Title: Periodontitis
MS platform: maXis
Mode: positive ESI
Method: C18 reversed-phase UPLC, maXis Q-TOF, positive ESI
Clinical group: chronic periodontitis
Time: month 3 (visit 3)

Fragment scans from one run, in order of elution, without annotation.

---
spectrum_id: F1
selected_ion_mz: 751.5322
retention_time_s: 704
mz_values: [147.117, 241.114, 285.246, 358.301, 469.275, 470.278, 495.300, 496.307, 498.302, 505.199, 523.321, 524.318, 600.517, 693.346, 694.350, 695.353, 707.329, 709.378, 709.481, 710.378, 711.381, 712.378, 713.387, 747.248, 747.541, 749.480, 749.522, 751.529]
intensity_values: [36, 40, 62, 41, 127, 52, 67, 32, 38, 46, 61, 31, 32, 92, 33, 62, 37, 1000, 51, 431, 499, 335, 105, 36, 35, 45, 59, 439]

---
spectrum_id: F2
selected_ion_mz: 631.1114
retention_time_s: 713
mz_values: [158.969, 226.955, 301.208, 302.216, 362.922, 430.913, 536.814, 628.773, 629.257, 629.545, 631.114]
intensity_values: [56, 159, 74, 73, 75, 128, 58, 72, 94, 49, 1000]

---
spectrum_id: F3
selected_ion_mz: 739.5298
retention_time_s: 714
mz_values: [167.987, 184.073, 185.045, 226.955, 299.255, 483.294, 484.289, 497.315, 511.286, 597.506, 664.710, 736.193, 736.547, 737.512, 739.531]
intensity_values: [104, 54, 54, 79, 52, 281, 140, 134, 85, 83, 82, 82, 82, 81, 1000]

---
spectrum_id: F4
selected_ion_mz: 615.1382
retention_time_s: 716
mz_values: [122.099, 221.088, 287.104, 299.061, 315.057, 317.032, 317.063, 322.871, 333.067, 334.073, 335.069, 347.963, 357.071, 359.082, 370.232, 418.995, 423.002, 521.221, 523.212, 577.279, 611.930, 612.183, 612.449, 613.190, 613.409, 613.459, 613.565, 615.139]
intensity_values: [61, 89, 57, 83, 274, 73, 58, 68, 529, 112, 68, 64, 83, 52, 67, 80, 59, 151, 92, 151, 79, 97, 93, 156, 53, 82, 109, 1000]

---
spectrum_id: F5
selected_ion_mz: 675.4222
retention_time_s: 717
mz_values: [129.990, 184.074, 211.203, 226.949, 265.953, 265.966, 282.283, 285.245, 322.867, 375.257, 419.182, 420.180, 422.879, 481.847, 509.490, 523.471, 537.486, 541.343, 542.339, 565.210, 590.484, 612.464, 640.439, 672.411, 672.507, 673.494, 673.626, 675.423]
intensity_values: [25, 32, 24, 44, 23, 21, 36, 27, 34, 24, 38, 21, 33, 29, 30, 23, 93, 22, 25, 30, 21, 39, 24, 30, 34, 70, 30, 1000]

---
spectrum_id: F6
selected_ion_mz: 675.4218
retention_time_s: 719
mz_values: [59.022, 111.116, 136.094, 263.127, 265.959, 269.270, 282.277, 285.237, 323.873, 362.946, 391.256, 417.271, 419.174, 435.283, 444.797, 523.459, 537.484, 538.489, 541.348, 590.472, 591.490, 606.554, 640.954, 659.496, 673.111, 673.445, 673.502, 675.422]
intensity_values: [14, 15, 14, 22, 13, 14, 13, 10, 14, 15, 11, 12, 17, 16, 10, 10, 51, 17, 37, 14, 14, 10, 9, 14, 18, 10, 43, 1000]

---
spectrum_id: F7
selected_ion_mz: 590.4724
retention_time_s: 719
mz_values: [226.957, 263.238, 313.279, 340.288, 348.256, 494.552, 497.276, 553.325, 575.495, 590.475]
intensity_values: [50, 69, 106, 83, 65, 53, 100, 55, 58, 1000]

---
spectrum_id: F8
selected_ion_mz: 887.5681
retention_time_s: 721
mz_values: [127.039, 211.209, 226.954, 313.269, 347.092, 362.922, 370.230, 405.122, 469.336, 494.562, 495.570, 496.572, 597.697, 612.464, 613.452, 631.320, 632.322, 659.364, 660.354, 661.367, 725.507, 751.507, 836.744, 883.610, 884.443, 884.614, 885.606, 887.563]
intensity_values: [60, 43, 36, 34, 35, 45, 67, 33, 37, 242, 180, 64, 45, 73, 82, 241, 154, 154, 41, 67, 72, 44, 47, 89, 34, 46, 50, 1000]

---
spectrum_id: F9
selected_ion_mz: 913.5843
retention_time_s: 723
mz_values: [226.953, 265.983, 285.242, 494.562, 495.565, 509.314, 542.749, 592.259, 593.731, 631.325, 632.328, 685.382, 710.518, 712.529, 777.546, 869.493, 909.639, 910.509, 910.565, 910.661, 911.646, 913.587]
intensity_values: [117, 90, 73, 216, 153, 59, 87, 100, 81, 267, 90, 109, 54, 86, 109, 87, 57, 57, 106, 96, 129, 1000]

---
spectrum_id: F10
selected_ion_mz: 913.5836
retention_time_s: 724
mz_values: [158.965, 226.955, 285.252, 294.942, 393.460, 494.566, 495.570, 496.579, 522.596, 544.408, 572.755, 600.482, 604.544, 631.339, 632.320, 685.381, 686.369, 709.521, 711.528, 712.539, 766.627, 820.806, 858.097, 909.646, 910.646, 910.841, 911.656, 913.587]
intensity_values: [97, 59, 60, 34, 49, 241, 53, 43, 49, 42, 43, 44, 49, 117, 37, 82, 49, 42, 43, 60, 46, 34, 47, 37, 38, 47, 64, 1000]

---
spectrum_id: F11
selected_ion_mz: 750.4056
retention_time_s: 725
mz_values: [146.003, 164.006, 298.904, 414.272, 495.265, 614.484, 616.066, 619.519, 655.297, 680.467, 685.424, 693.374, 694.346, 695.335, 695.377, 709.382, 710.384, 711.382, 711.545, 712.384, 712.515, 713.384, 714.383, 746.518, 747.507, 747.570, 748.455, 748.525]
intensity_values: [44, 49, 44, 49, 36, 31, 28, 34, 40, 32, 50, 39, 44, 51, 30, 1000, 427, 429, 31, 278, 30, 75, 27, 27, 30, 47, 36, 29]

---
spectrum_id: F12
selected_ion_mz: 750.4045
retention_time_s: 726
mz_values: [89.036, 178.020, 181.994, 198.973, 484.850, 577.502, 613.455, 613.512, 616.486, 653.292, 691.425, 693.351, 695.349, 696.365, 709.213, 709.379, 710.384, 710.499, 711.375, 712.379, 713.384, 714.394, 747.465, 747.516]
intensity_values: [27, 29, 25, 22, 24, 27, 43, 27, 34, 20, 30, 85, 42, 36, 23, 1000, 521, 31, 390, 249, 38, 21, 21, 25]

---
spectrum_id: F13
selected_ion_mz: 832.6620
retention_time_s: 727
mz_values: [216.931, 226.952, 231.206, 241.116, 357.142, 502.808, 522.574, 652.592, 698.480, 765.459, 766.558, 779.815, 823.322, 829.599, 830.596, 832.660]
intensity_values: [42, 73, 63, 62, 42, 52, 44, 87, 47, 40, 47, 54, 68, 43, 54, 1000]

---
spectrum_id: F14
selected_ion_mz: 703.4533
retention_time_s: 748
mz_values: [120.972, 158.963, 164.011, 184.073, 226.951, 227.957, 335.223, 362.921, 407.858, 419.189, 430.916, 431.917, 498.901, 503.886, 549.486, 563.501, 564.495, 566.547, 598.780, 634.445, 669.947, 696.907, 699.480, 700.474, 700.518, 701.500, 701.883, 703.454]
intensity_values: [65, 314, 104, 140, 405, 75, 78, 89, 58, 67, 165, 92, 124, 68, 78, 75, 61, 56, 71, 128, 69, 72, 96, 202, 92, 92, 67, 1000]

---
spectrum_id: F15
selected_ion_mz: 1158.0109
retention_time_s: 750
mz_values: [158.966, 494.563, 494.744, 495.187, 495.508, 495.569, 496.569, 858.727, 1106.018, 1116.627, 1157.997]
intensity_values: [47, 1000, 40, 56, 40, 475, 108, 54, 56, 37, 138]

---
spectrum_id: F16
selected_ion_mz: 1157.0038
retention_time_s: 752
mz_values: [226.953, 494.563, 495.563, 496.565, 497.569, 620.418, 765.546, 881.257, 891.667, 952.953, 1156.994]
intensity_values: [66, 1000, 428, 125, 36, 25, 26, 40, 38, 40, 79]

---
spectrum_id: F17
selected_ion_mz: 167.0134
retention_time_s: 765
mz_values: [96.961, 102.971, 115.977, 125.962, 125.987, 126.989, 133.982, 143.996, 152.953, 153.010, 154.998, 156.979, 165.145]
intensity_values: [67, 65, 72, 74, 1000, 48, 118, 269, 85, 70, 65, 71, 65]

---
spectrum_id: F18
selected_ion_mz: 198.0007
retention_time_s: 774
mz_values: [106.993, 116.977, 120.954, 122.950, 134.944, 136.958, 138.963, 138.995, 140.961, 154.962, 156.970, 157.975, 158.004, 158.968, 168.921, 170.965, 172.973, 174.982, 176.915, 176.980, 179.991, 182.014, 184.960, 192.979, 193.985, 194.910, 194.988, 198.002]
intensity_values: [167, 68, 290, 117, 210, 102, 610, 65, 130, 119, 591, 89, 173, 307, 80, 94, 91, 1000, 64, 172, 195, 60, 100, 67, 81, 92, 61, 210]
